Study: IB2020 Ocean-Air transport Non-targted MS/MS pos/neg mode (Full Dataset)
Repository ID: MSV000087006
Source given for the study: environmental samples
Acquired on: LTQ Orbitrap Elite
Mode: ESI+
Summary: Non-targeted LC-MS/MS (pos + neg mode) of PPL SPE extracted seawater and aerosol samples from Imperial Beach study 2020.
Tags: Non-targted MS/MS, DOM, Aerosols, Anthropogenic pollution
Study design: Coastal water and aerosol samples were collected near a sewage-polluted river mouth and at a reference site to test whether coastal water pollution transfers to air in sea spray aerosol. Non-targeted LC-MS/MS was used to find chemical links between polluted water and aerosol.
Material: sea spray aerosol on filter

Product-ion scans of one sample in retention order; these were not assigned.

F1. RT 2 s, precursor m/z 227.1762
strong (>30%): 100.1115 209.1640 227.1747
weak (<5%): 83.0857 117.1387 181.0862 185.0979 199.0758 209.0599

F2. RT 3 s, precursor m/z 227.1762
strong (>30%): 100.1115 209.1640 227.1747
weak (<5%): 171.0790 181.0835 183.0802 199.0739

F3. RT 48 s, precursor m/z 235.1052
strong (>30%): 151.0383 235.1047
medium (5-30%): 111.0531
weak (<5%): 62.9305 113.9627 131.9731 147.1157 161.0952 175.0742 175.1109 175.1469 189.0903 189.1264 189.1625 193.0846 193.1208 203.0692 207.0994 217.0845 217.1226 217.1579

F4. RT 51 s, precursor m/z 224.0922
strong (>30%): 206.0803 224.0908
weak (<5%): 76.9187 96.0445 111.0439 130.9075 155.9748 162.0919 164.0707 165.0544 166.0501 166.0864 177.9563 178.0495 178.0854 188.0721 192.0667 192.1020 196.0982 200.9716 206.0446 206.1156

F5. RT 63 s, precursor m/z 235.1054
strong (>30%): 151.0383 235.1062
medium (5-30%): 111.0531
weak (<5%): 161.0583 165.0901 175.0741 175.1104 177.0898 189.0889 189.1263 189.1625 191.0816 191.1057 193.0831 193.1214 217.0113 217.0593 217.0977 217.1196 217.1573

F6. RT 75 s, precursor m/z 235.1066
strong (>30%): 151.0385 235.1065
medium (5-30%): 111.0531
weak (<5%): 147.0794 175.0742 175.1113 175.1474 177.0896 179.1059 189.0896 189.1269 193.0845 193.1214 207.1002 217.0118 217.0842 217.0994 217.1183 217.1581

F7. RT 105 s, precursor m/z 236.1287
strong (>30%): 236.1270
medium (5-30%): 218.1165
weak (<5%): 152.0416 172.1115 174.1261 176.1072 190.0863 190.1216 200.1059 204.0655 204.1025 206.1174 218.0787 218.1550

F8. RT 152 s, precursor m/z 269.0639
strong (>30%): 269.0620
medium (5-30%): 207.0981 251.0870 251.1393
weak (<5%): 151.0359 153.0521 181.0455 181.0838 197.0409 205.0840 209.0410 209.0784 211.0570 223.0571 223.0938 225.0717 233.0790 237.0695 237.1231 239.1754 246.0142 251.1746

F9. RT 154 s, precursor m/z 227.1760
strong (>30%): 100.1115 209.1641 227.1746
weak (<5%): 117.1379 167.0694 181.0858 209.0806

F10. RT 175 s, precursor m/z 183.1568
strong (>30%): 165.1462
medium (5-30%): 183.1577
weak (<5%): 123.0801 137.0957 165.0907

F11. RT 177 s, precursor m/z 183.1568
strong (>30%): 165.1461
medium (5-30%): 183.1580
weak (<5%): 123.0800 137.0957 165.0909

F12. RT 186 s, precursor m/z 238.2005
strong (>30%): 192.1375 220.0958 220.1323 220.1683
medium (5-30%): 112.1122 168.1020 178.0842 178.1226 180.1017 192.0646 192.1010 196.0953 206.0794 206.1166 210.1117 220.0606
weak (<5%): 100.1121 152.0701 164.0706 164.1068 202.0865 210.0756

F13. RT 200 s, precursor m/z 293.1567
strong (>30%): 171.1203 293.1568
medium (5-30%): 275.1465
weak (<5%): 105.0331 153.1098 172.1237

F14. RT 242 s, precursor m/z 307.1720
strong (>30%): 185.1359 307.1725
medium (5-30%): 186.1393

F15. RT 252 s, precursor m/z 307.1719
strong (>30%): 185.1358 307.1723
medium (5-30%): 186.1391

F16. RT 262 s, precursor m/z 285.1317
strong (>30%): 285.1295
weak (<5%): 127.0744 151.0744 155.0693 165.0903 185.1355 186.1118 193.0849 203.1455 207.1010 221.1152 225.0912 227.1065 231.1008 243.1374 249.1111 253.1055 253.1723 257.1164 267.1201 267.1419 267.2080

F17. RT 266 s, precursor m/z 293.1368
strong (>30%): 293.1348
weak (<5%): 229.1227 233.0792 233.1148 235.0943 247.0960 247.1314 249.1101 257.1171 267.0644 275.0910 275.1240 275.1764 275.2192

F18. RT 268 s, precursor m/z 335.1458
strong (>30%): 335.1445
weak (<5%): 271.1326 277.1038 289.1430 291.1203 291.1567 317.1009 317.1378 317.1868 317.2227

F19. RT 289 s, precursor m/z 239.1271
strong (>30%): 193.1215 203.1060 221.1159 239.1249
medium (5-30%): 109.0643 111.0433 121.1006 133.1004 137.0592 147.1157 151.0749 161.0955 165.0910 175.1111 179.0699 179.1061 181.0849 193.0861 207.1006 211.0747 221.0825 221.1497

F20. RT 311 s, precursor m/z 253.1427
strong (>30%): 217.1215 235.1316 253.1406
medium (5-30%): 121.1030 139.0770 147.1168 151.0768 171.1160 175.1111 189.1266 193.0849 193.1213 195.1018 207.1003 207.1370 235.1631
weak (<5%): 123.0459 135.0824 165.0906 199.1120 221.0801 235.0948

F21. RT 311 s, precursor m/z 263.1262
strong (>30%): 245.1528 263.1251
medium (5-30%): 203.1425 217.1580 221.1529
weak (<5%): 147.0799 161.0958 161.1320 175.1112 189.0897 193.0853 203.0696 203.1061 205.0845 205.1214 217.0860 217.1224 221.1166 227.1413 235.1305 245.0802 245.1189

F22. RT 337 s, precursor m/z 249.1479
strong (>30%): 249.1460
medium (5-30%): 163.0748 179.1060 189.0907 189.1267 203.1422 207.1373 231.1010 231.1369
weak (<5%): 137.0957 147.0801 151.0747 161.0957 165.0651 171.1155 175.1110 185.1317 191.1059 203.1057 207.1008 213.1258 221.1521

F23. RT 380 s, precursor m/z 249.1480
strong (>30%): 249.1458
medium (5-30%): 189.1266 203.1421 231.1371
weak (<5%): 133.1001 149.0959 171.1163 173.0953 175.1114 179.1062 185.1309 189.0907 189.1635 191.1058 203.1059 207.1008 207.1364 213.1270 221.0948 221.1514 231.1022 231.1707

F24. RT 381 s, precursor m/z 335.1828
strong (>30%): 335.1804
medium (5-30%): 289.1792
weak (<5%): 137.0950 203.1040 207.0990 225.1628 243.1738 247.0949 247.1303 253.1174 257.1517 271.1688 273.1804 275.1245 275.1631 277.1398 291.1570 299.1622 303.1189 317.1365 317.1735 317.2145

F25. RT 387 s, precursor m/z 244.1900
strong (>30%): 56.9595 88.0750 108.8599 184.0753 186.0895 193.2284 216.1001 216.1363 222.2329 226.0866 226.1221 226.1789 227.9196

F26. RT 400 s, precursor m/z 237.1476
strong (>30%): 219.1368 237.1457
medium (5-30%): 95.0847 121.1001 133.1008 135.0797 137.0956 149.0952 159.1162 163.0740 163.1111 173.1320 177.0902 177.1267 191.1059 191.1420 195.1371 201.1265 219.1005 219.1730
weak (<5%): 123.0799 179.1059

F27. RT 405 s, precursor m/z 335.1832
strong (>30%): 335.1815
medium (5-30%): 243.1736 289.1789
weak (<5%): 107.0850 119.0852 153.0897 179.0683 193.0844 205.1213 207.0993 225.1630 233.1169 261.1472 271.1681 275.1256 275.1631 277.1408 299.1621 303.1574 317.1367 317.1724 317.2095

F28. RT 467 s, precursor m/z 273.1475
strong (>30%): 145.0641 273.1457
medium (5-30%): 157.0641 227.1421
weak (<5%): 147.0794 171.0797 209.1320 227.1747 255.1369 255.1729

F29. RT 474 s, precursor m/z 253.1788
strong (>30%): 235.1680 253.1749
medium (5-30%): 95.0852 107.0852 109.1007 121.1003 123.0801 127.0753 147.1168 175.1472 179.1045 189.1634 193.1209 193.1579 199.1466 207.1373 207.1734 211.1111 217.1577 225.0911 225.1274 235.1306

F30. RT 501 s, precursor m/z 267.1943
strong (>30%): 249.1837 267.1926
medium (5-30%): 85.0644 95.0847 97.0642 109.1007 121.1007 123.0798 123.1155 125.0951 133.1008 137.0953 147.1170 151.1111 203.1784 207.1371 221.1512 225.1277 231.1354 231.1729 235.1313 249.1452

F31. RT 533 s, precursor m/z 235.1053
strong (>30%): 151.0386 235.1055
medium (5-30%): 111.0532
weak (<5%): 152.0419

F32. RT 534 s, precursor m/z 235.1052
strong (>30%): 151.0385 235.1054
medium (5-30%): 111.0532

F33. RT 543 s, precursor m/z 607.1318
strong (>30%): 607.1315
weak (<5%): 71.0271

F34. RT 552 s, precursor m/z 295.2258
strong (>30%): 277.2153 295.2277
medium (5-30%): 81.0693 95.0849 107.0848 109.1003 111.0799 119.0851 121.1007 123.0798 123.1165 133.1007 135.1161 137.0954 139.1111 147.1159 149.1320 151.1110 175.1475 231.2103 249.2206 259.2049

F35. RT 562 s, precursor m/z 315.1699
strong (>30%): 154.1079 170.0849 315.1688
weak (<5%): 114.9607 153.1015 181.0859 186.1641 187.1109 269.1885 283.1136 297.1828

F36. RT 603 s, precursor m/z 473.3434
strong (>30%): 473.3427
medium (5-30%): 473.2859
weak (<5%): 472.3082

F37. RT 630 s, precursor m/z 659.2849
strong (>30%): 659.2760
medium (5-30%): 89.0591 133.0847
weak (<5%): 109.1004 134.0873 148.9112 157.9496 183.9301 214.1353 237.7373 317.0695 439.4494 556.1909

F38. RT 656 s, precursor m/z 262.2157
strong (>30%): 262.2155
weak (<5%): 67.9095 68.9640 74.0069 75.9586 117.0134 127.1206 148.0017 149.9909 195.0601 202.8917 242.0729 245.9042 257.0379 259.0550

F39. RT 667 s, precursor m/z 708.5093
strong (>30%): 495.2640 551.3262 607.3888
medium (5-30%): 439.2008
weak (<5%): 313.2739 663.4438

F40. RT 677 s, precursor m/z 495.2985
strong (>30%): 383.1385 439.2035 459.3407
medium (5-30%): 57.9132 74.9502 75.8807 95.0849 110.9031 114.9933 123.1153 190.0582 243.0153 271.3401 327.0746 335.9370 340.1651 405.7157 424.3501

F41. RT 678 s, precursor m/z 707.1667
strong (>30%): 707.1666
medium (5-30%): 423.1936 519.3568 533.3712
weak (<5%): 60.9853 152.9035 211.0911 359.8121 412.7596 520.3612 534.3790 590.9900 669.0480

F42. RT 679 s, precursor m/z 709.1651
strong (>30%): 709.1642
medium (5-30%): 424.2008
weak (<5%): 77.9270 78.0219 136.9565 177.0539 211.0949 222.9735 244.0451 275.0929 375.9914 479.4106

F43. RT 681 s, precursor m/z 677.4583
strong (>30%): 421.2177 489.3521 505.3472 677.4512
medium (5-30%): 195.0985 211.0932 227.1266 467.3724
weak (<5%): 72.9255 94.0177 109.1006 152.0234 173.1172 189.1111 249.1091 399.2363 422.2224 464.6815 483.3644 490.3549 506.3499 557.4023

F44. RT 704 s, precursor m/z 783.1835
strong (>30%): 783.1835
weak (<5%): 59.9157 80.9628 116.9119 139.1192 179.0309 300.8552 343.1811 354.6890 463.3866 533.4719 699.4753

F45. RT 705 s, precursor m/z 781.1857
strong (>30%): 781.1840
medium (5-30%): 51.9499 60.9172 93.0243 123.0224 153.9821 248.0240 288.9933 339.1290 461.4375

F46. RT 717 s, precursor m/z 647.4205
strong (>30%): 535.2946 591.3571 647.4166
medium (5-30%): 479.2333
weak (<5%): 423.1725

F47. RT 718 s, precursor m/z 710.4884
strong (>30%): 276.2673 497.2439 535.2933 553.3074 591.3588 647.4191
medium (5-30%): 130.1153 139.0099 156.0982 199.1699 258.2682 259.2404 272.2597 426.9677 448.2386 479.2330 609.3599 632.6532 708.7236

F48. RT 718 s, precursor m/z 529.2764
strong (>30%): 529.2757
weak (<5%): 84.0184 119.8758 129.9987 148.1323 164.8165 197.8234 220.9797 305.3452 361.0891 394.3843 409.3253 483.1375

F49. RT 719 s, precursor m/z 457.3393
strong (>30%): 120.9656 233.0905 345.2152
medium (5-30%): 251.1011 363.2251
weak (<5%): 138.9759 171.0136 274.1171

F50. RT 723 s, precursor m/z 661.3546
strong (>30%): 661.3474
medium (5-30%): 405.2241 489.3570 541.4024
weak (<5%): 75.8813 78.0826 88.9982 99.8966 103.9000 157.9172 166.9212 182.8354 186.1486 195.0985 222.8769 280.1650 474.7691 549.9132 580.8466 617.4113

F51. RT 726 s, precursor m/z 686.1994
strong (>30%): 91.0568 167.0547 239.0939 299.0598 355.0678 359.0267 360.0269 361.0244
medium (5-30%): 114.0726 149.0442 221.0840 223.0632 225.0419 227.0400 240.0947 241.0911 285.0097 300.0622 301.0582 356.0683 357.0667 431.0883

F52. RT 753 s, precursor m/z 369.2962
strong (>30%): 369.2958
weak (<5%): 78.9202 92.9540 109.9316 132.0184 148.1456 201.9208 213.9493 219.0100 225.2079 233.0374 311.1213 324.1512

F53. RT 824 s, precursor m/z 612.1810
strong (>30%): 91.0569 239.0942 299.0607 301.0584 355.0686 356.0693 357.0666
medium (5-30%): 149.0444 167.0549 221.0835 240.0950 241.0911 268.9770 285.0083 286.0098 287.0099 300.0612 303.0191 305.0184 373.0784 375.0770 420.9917

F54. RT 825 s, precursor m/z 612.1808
strong (>30%): 91.0570 239.0944 299.0612 301.0589 355.0692 356.0694 357.0670
medium (5-30%): 114.0731 167.0551 240.0951 241.0914 285.0088 286.0107 287.0099 300.0623 303.0194 305.0182 346.9735 373.0806 375.0780 417.0327 420.9920

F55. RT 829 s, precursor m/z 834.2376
strong (>30%): 167.0548 225.0422 239.0941 299.0607 300.0605 301.0580 355.0682 356.0683 357.0652 359.0259
medium (5-30%): 91.0570 149.0445 221.0838 240.0946 241.0924 285.0087 346.9753 360.0287 361.0263 373.0789 375.0778 415.0351

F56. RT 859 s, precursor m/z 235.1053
strong (>30%): 151.0384 235.1060
medium (5-30%): 111.0530
weak (<5%): 113.9628 131.9738 147.0789 159.1156 175.1112 177.0907 189.0904 189.1265 189.1634 193.1224 199.1103 211.9271 217.0858 217.1218 217.1584 226.8938

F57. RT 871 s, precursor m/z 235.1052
strong (>30%): 151.0383 235.1059
medium (5-30%): 111.0530
weak (<5%): 147.1166 175.1470 177.0894 179.1064 189.1266 193.1212 217.0845 217.1218 217.1578 226.8936

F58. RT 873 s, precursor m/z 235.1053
strong (>30%): 151.0384 235.1060
medium (5-30%): 111.0531
weak (<5%): 151.0738 175.1102 175.1470 179.1050 189.0897 189.1621 217.0847 217.1219 217.1575

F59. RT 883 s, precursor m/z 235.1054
strong (>30%): 151.0385 235.1060
medium (5-30%): 111.0531
weak (<5%): 123.0795 135.1170 137.0951 175.0741 175.1109 175.1476 179.1057 193.1220 211.9265 217.0846 217.1210 217.1574

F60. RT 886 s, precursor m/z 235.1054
strong (>30%): 151.0384 235.1061
medium (5-30%): 111.0531
weak (<5%): 175.0742 175.1106 175.1469 177.1256 179.1052 189.0895 189.1268 189.1623 193.0842 193.1213 199.1461 217.0848 217.1217 217.1575

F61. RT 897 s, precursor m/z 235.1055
strong (>30%): 151.0382 235.1056
medium (5-30%): 111.0529
weak (<5%): 147.1152 161.0944 175.0733 175.1099 175.1465 189.1619 207.0998 217.0842 217.1217 217.1573

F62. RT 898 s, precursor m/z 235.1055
strong (>30%): 151.0385 235.1061
medium (5-30%): 111.0531
weak (<5%): 175.0744 175.1107 175.1480 177.0905 179.1065 189.0903 189.1270 193.0844 193.1214 207.1008 211.9266 217.0851 217.1215 217.1585

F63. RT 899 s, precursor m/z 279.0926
strong (>30%): 279.0928
weak (<5%): 66.0875 75.0764 95.0089 110.1399 157.9870 187.9418 219.0557 222.9630 255.9082 267.8339

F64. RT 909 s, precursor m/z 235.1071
strong (>30%): 151.0385 235.1062
medium (5-30%): 111.0532
weak (<5%): 135.0799 146.1535 161.0953 161.1317 175.0750 175.1105 175.1474 179.1061 189.0910 189.1264 189.1628 191.1053 193.1568 207.1005 207.1372 217.0849 217.1214 217.1574 217.1952

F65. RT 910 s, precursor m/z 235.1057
strong (>30%): 151.0385 235.1051
medium (5-30%): 111.0531
weak (<5%): 82.9771 119.0846 121.0641 149.0953 151.0744 175.0744 175.1109 179.1070 181.2292 189.0906 189.1638 193.0851 193.1215 194.7774 199.1474 217.0858 217.1218 217.1574

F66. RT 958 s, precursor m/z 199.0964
strong (>30%): 135.0801 153.0901 155.0850 171.0795 179.0493 181.0850 187.0546 193.0645 199.0956
medium (5-30%): 54.9711 61.9777 105.0325 109.9753 116.9873 121.0278 131.8823 143.0846 152.0238 163.1475 171.1153 186.9682
